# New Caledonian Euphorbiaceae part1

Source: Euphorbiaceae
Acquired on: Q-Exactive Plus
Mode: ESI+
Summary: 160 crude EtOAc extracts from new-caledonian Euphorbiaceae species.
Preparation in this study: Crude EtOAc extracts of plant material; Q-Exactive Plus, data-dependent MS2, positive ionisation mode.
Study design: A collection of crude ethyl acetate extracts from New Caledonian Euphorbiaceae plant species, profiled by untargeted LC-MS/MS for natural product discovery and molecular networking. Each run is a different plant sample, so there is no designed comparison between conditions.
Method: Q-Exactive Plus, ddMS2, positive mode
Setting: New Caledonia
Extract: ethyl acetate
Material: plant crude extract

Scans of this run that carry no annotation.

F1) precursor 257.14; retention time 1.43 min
m/e  Rel. Int.
61.0113  8
90.9479  5
101.9501  5
105.0704  9
133.0647  21
134.9561  100
137.0597  35
150.9509  88
152.9667  44
165.0910  7
168.9615  22
178.9458  53
196.9564  36
197.9751  5

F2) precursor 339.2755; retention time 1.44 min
m/e  Rel. Int.
96.0811  10
113.1073  3
114.0915  29
131.1178  2
209.1647  6
226.1910  3
227.1751  14
322.2486  1
339.2752  100

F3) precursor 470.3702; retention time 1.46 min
m/e  Rel. Int.
96.0810  24
114.0915  100
131.1179  17
209.1648  44
226.1902  21
227.1752  85
228.1594  12
244.2019  53
322.2486  28
340.2594  39
357.2852  50
452.3604  23
453.3448  25
470.3702  43

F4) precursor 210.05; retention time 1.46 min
m/e  Rel. Int.
107.0493  13
135.0440  13
149.0233  74
150.0263  9
153.0544  16
163.0388  57
164.0422  9
165.0551  5
177.0181  7
181.0493  34
182.0529  6
194.0209  49
195.0244  8
210.0476  100

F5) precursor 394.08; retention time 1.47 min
m/e  Rel. Int.
185.0418  8
231.0261  100
232.0295  23
394.0815  5

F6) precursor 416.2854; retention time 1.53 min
m/e  Rel. Int.
89.0600  100
133.0858  33
209.0445  7
384.8087  5

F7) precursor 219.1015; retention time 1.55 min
m/e  Rel. Int.
129.0700  14
131.0854  31
134.9560  20
141.0696  17
150.9509  16
157.0108  25
157.0642  18
159.0065  21
159.0806  32
174.0674  53
189.0909  100
192.9617  39
201.0910  40
219.1013  37

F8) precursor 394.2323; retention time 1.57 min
m/e  Rel. Int.
266.1559  1
266.1837  30
266.2115  1
267.1873  1
394.2316  100

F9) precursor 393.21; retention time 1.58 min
m/e  Rel. Int.
53.9274  1
63.8920  9
63.8958  8
126.1289  1
149.0234  9
150.0264  6
167.0707  1
195.1024  1
202.9070  1
231.0266  2
266.1833  14
317.1689  1
382.2943  1
393.2091  100

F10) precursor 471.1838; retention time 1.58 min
m/e  Rel. Int.
65.8956  5
95.0105  5
113.0210  16
114.0916  5
185.0411  11
201.0370  6
203.0525  12
234.0858  97
235.0924  12
259.0772  19
277.1041  16
309.1285  5
441.1715  16
471.1831  100

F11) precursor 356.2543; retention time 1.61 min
m/e  Rel. Int.
85.0652  13
96.0810  7
113.0598  10
114.0914  100
115.0947  3
131.1178  11
190.1227  5
207.1492  3
208.1330  18
227.1751  15
244.2014  5

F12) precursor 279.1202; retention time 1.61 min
m/e  Rel. Int.
61.0112  13
62.0189  4
149.0232  57
204.0758  14
219.0573  3
267.2155  3
279.1199  100

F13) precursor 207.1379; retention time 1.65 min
m/e  Rel. Int.
67.0547  16
85.0651  11
95.0858  100
107.0857  21
119.0855  35
121.1014  20
123.0805  62
147.1161  19
149.0959  50
161.1324  33
165.1274  16
184.9691  27
189.1281  25
207.1376  34

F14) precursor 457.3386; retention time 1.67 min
m/e  Rel. Int.
96.0812  10
114.0914  100
115.0948  4
131.1176  11
209.1642  8
226.1910  5
227.1752  49
228.1593  20
244.2021  16
327.2276  9
340.2590  14
357.2853  8
439.3279  17
440.3127  9

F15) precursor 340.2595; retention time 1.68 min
m/e  Rel. Int.
69.0704  15
96.0811  74
97.0651  6
113.1074  31
114.0914  88
115.0752  3
150.9511  3
209.1645  100
226.1908  10
226.8946  3
227.1752  55
228.1587  7
322.2486  34
340.2589  58

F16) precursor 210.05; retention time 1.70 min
m/e  Rel. Int.
63.9783  6
107.0493  14
135.0440  13
149.0232  75
150.0264  12
153.0544  17
163.0388  58
164.0421  9
177.0181  7
181.0494  33
182.0527  6
194.0208  50
195.0242  7
210.0476  100

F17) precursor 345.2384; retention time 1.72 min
m/e  Rel. Int.
69.0704  4
96.0809  7
114.0915  100
132.1018  16
137.0595  17
227.1756  9
228.1592  59
245.1857  14
327.2276  22

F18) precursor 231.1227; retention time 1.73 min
m/e  Rel. Int.
55.0548  12
57.0342  14
69.0705  15
83.0860  100
93.0700  5
111.0807  32
139.0753  5
157.0856  13
175.0965  17
231.1226  7

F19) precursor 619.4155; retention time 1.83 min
m/e  Rel. Int.
91.9838  2
114.9164  2
173.8536  1
248.7208  1
329.8192  2
374.0161  2
390.8822  1
441.1680  2
458.7990  1
487.5573  1
619.4150  100

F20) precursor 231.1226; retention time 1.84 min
m/e  Rel. Int.
55.0549  14
57.0342  13
69.0341  8
69.0704  14
83.0860  100
84.0892  4
93.0702  5
95.0858  4
111.0806  37
129.0910  5
139.0752  7
157.0857  17
175.0963  15
231.1219  5

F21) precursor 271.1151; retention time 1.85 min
m/e  Rel. Int.
72.9376  8
81.0701  4
94.9380  4
215.0763  33
233.0874  33
247.0258  10
263.2772  5
271.1149  100

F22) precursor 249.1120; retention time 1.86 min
m/e  Rel. Int.
129.0700  22
131.0855  33
157.0647  18
159.0804  74
161.0960  21
170.0724  9
171.0803  17
187.0753  50
189.0910  27
199.0753  10
204.0781  33
216.0780  13
231.1015  24
249.1120  100

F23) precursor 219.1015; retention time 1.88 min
m/e  Rel. Int.
129.0700  15
131.0855  27
141.0699  17
157.0648  19
158.0727  7
159.0804  29
169.0643  13
174.0675  48
175.0749  11
186.0672  10
189.0909  100
190.0943  7
201.0910  43
219.1015  41

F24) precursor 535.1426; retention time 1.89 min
m/e  Rel. Int.
177.0156  3
192.0391  100
193.0464  12
220.0335  4
504.1245  3
535.1415  18

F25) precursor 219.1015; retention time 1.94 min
m/e  Rel. Int.
129.0698  15
131.0854  37
141.0696  19
157.0646  19
159.0802  29
159.1166  91
169.0640  14
173.1322  34
174.0673  49
175.0750  13
186.0670  13
189.0907  100
201.0906  44
219.1015  42

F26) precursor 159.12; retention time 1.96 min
m/e  Rel. Int.
55.9350  79
72.9376  14
88.9687  13
90.9480  19
107.9506  16
113.9638  8
114.9716  13
117.9596  8
125.9609  11
128.9507  100
135.9452  51
146.9611  33
153.9557  21
159.1166  57

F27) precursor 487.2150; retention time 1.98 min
m/e  Rel. Int.
51.9250  1
335.0934  12
355.1732  6
368.8202  2
487.2147  100

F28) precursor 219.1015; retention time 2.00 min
m/e  Rel. Int.
129.0698  19
131.0853  37
134.9562  17
141.0697  19
150.9510  20
157.0649  18
159.0802  36
159.1166  60
173.1322  30
174.0674  49
189.0907  100
192.9617  28
201.0907  43
219.1015  48

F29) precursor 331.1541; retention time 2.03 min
m/e  Rel. Int.
101.0602  28
111.0443  35
119.0493  11
137.0597  83
151.0755  100
163.0753  23
189.0904  27
195.0800  26
221.0960  11
227.1071  56
253.0860  26
253.1232  11
255.1018  34
285.1119  12

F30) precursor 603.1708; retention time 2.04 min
m/e  Rel. Int.
63.9143  35
123.0440  9
125.0597  3
139.0391  18
151.0389  100
169.0496  8

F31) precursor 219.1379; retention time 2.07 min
m/e  Rel. Int.
131.0854  10
134.9563  6
145.1009  5
159.0805  5
159.1166  100
160.1200  8
173.1321  39
174.0667  8
174.1362  5
175.0755  5
189.0906  14
192.9618  6
201.0906  6
219.1375  11

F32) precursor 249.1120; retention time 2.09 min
m/e  Rel. Int.
65.0134  17
69.0341  19
105.0337  60
129.0699  23
131.0854  38
157.0650  23
159.0801  90
161.0956  34
170.0729  17
187.0755  62
189.0906  25
204.0783  35
231.1015  24
249.1118  100

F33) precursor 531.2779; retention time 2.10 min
m/e  Rel. Int.
64.0273  45
73.9283  3
134.0330  3
142.0216  3
211.7650  3
215.2122  3
321.6738  3
335.0943  7
531.2770  100

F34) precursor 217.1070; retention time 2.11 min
m/e  Rel. Int.
55.0549  9
83.0496  19
87.0445  6
89.0238  5
89.0601  9
101.0600  15
111.0443  63
127.0755  7
129.0546  8
155.0702  100
156.0736  6
157.0109  7
173.0808  42
217.1068  23

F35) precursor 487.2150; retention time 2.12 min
m/e  Rel. Int.
64.0522  1
64.0561  2
114.0912  4
203.0528  2
228.1599  2
275.0719  2
335.0946  33
336.0987  2
355.1722  11
356.1759  1
487.2148  100

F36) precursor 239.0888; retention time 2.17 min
m/e  Rel. Int.
53.4153  5
64.2357  24
64.2394  40
66.2971  5
69.1581  5
78.7803  5
82.5613  6
82.5808  5
89.0600  21
147.3539  5
180.5634  4
206.0467  6
239.0891  100

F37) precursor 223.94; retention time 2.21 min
m/e  Rel. Int.
55.9350  14
61.0113  5
62.0191  100
71.9298  14
72.9375  9
90.9481  4
93.0701  4
118.9252  5
150.9505  8
155.9747  31
156.9825  9
159.9459  4
165.0065  16
177.9561  16

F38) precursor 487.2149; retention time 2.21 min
m/e  Rel. Int.
114.0913  3
168.1794  2
307.8039  2
335.0940  18
355.1718  7
487.2144  100

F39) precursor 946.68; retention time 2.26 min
m/e  Rel. Int.
475.3250  1
493.3368  1
588.4123  1
606.4240  1
701.4897  1
719.5077  1
833.5840  1
946.6752  100

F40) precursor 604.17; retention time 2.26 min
m/e  Rel. Int.
105.0337  11
123.0442  6
145.0259  3
215.0525  100
216.0558  11
249.0753  3
289.0677  6

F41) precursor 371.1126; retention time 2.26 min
m/e  Rel. Int.
55.0184  5
85.0287  7
105.0337  100
123.0440  8
137.0598  4
159.0435  4
161.0595  9
175.0752  5
177.0542  6
185.0598  5
187.0394  3
189.0545  10
203.0701  4
213.0547  5

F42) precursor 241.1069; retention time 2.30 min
m/e  Rel. Int.
67.0548  6
95.0859  29
101.0236  22
117.0700  5
123.0805  6
135.0805  9
139.0753  4
141.0910  4
153.0545  27
163.0753  12
167.0700  3
177.0909  3
181.0858  6
241.1069  100

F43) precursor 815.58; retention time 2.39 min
m/e  Rel. Int.
814.5780  100
815.5813  93

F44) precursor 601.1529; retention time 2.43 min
m/e  Rel. Int.
105.0339  23
123.0444  13
145.0260  6
177.0159  11
213.0370  100
249.0757  7
289.0681  25
411.1043  6

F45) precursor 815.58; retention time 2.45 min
m/e  Rel. Int.
92.9383  1
103.9695  1
142.8688  1
166.8756  1
230.9978  1
246.2414  1
618.0262  1
734.2488  1
815.5801  100

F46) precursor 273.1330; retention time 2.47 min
m/e  Rel. Int.
55.0185  3
55.0549  17
69.0704  14
83.0859  100
84.0893  3
93.0700  4
111.0806  39
121.0649  3
129.0910  5
139.0752  7
157.0857  15
175.0963  12

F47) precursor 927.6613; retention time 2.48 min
m/e  Rel. Int.
927.6610  100

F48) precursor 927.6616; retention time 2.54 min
m/e  Rel. Int.
927.6609  100

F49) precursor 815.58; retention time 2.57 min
m/e  Rel. Int.
65.0975  5
176.9035  1
300.0288  1
487.2307  1
530.8649  1
730.0153  1
815.5801  100

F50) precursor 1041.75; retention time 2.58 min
m/e  Rel. Int.
1040.7456  87
1041.7479  100

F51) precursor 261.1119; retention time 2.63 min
m/e  Rel. Int.
131.0491  8
141.0693  3
159.0803  4
169.0649  3
186.0671  4
189.0545  100
189.0903  14
190.0577  7
201.0909  31
219.1014  19

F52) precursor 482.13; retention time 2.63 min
m/e  Rel. Int.
167.0336  4
317.0652  41
318.0686  55
319.0707  100
320.0734  24

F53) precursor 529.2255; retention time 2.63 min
m/e  Rel. Int.
63.9956  7
63.9995  3
96.0811  4
114.0913  15
209.1658  3
228.1595  3
317.0843  5
355.1722  9
377.1051  56
378.1084  5
529.2252  100

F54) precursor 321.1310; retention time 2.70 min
m/e  Rel. Int.
72.9781  6
95.0495  10
114.0914  53
155.0166  6
169.8248  7
177.7824  6
207.7872  6
230.0659  10
246.0852  11
321.1306  100

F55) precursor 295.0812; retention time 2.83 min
m/e  Rel. Int.
179.0697  5
207.0649  23
215.0693  3
217.0492  12
221.0806  8
231.0643  7
233.0804  28
235.0596  100
236.0627  7
249.0753  29
259.0595  4
277.0706  8

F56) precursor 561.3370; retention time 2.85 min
m/e  Rel. Int.
114.0916  5
115.0679  1
152.8623  1
238.1516  12
273.9371  1
318.1761  10
337.2201  9
377.2138  2
450.3049  10
459.7052  1
460.2861  2
478.2997  2
561.3359  100

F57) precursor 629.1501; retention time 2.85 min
m/e  Rel. Int.
81.0339  5
109.0283  3
151.0386  100
152.0420  11
167.0330  4
169.0491  4
317.0648  98
318.0681  24

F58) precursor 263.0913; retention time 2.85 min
m/e  Rel. Int.
63.8851  8
81.0703  5
85.0649  4
109.0649  18
137.0231  28
179.0334  11
191.0335  97
192.0367  5
203.0334  22
203.0695  5
227.0703  5
245.0804  100
246.0835  8
263.0913  20

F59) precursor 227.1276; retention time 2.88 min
m/e  Rel. Int.
55.0548  29
67.0548  36
79.0546  15
81.0704  13
83.0860  24
93.0702  11
97.1014  86
107.0859  20
109.1014  10
125.0960  100
135.0800  16
171.1011  12
189.1114  28
227.1268  58

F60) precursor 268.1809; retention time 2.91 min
m/e  Rel. Int.
74.0969  100
105.0338  5
175.1228  14
195.0915  49
268.1808  15
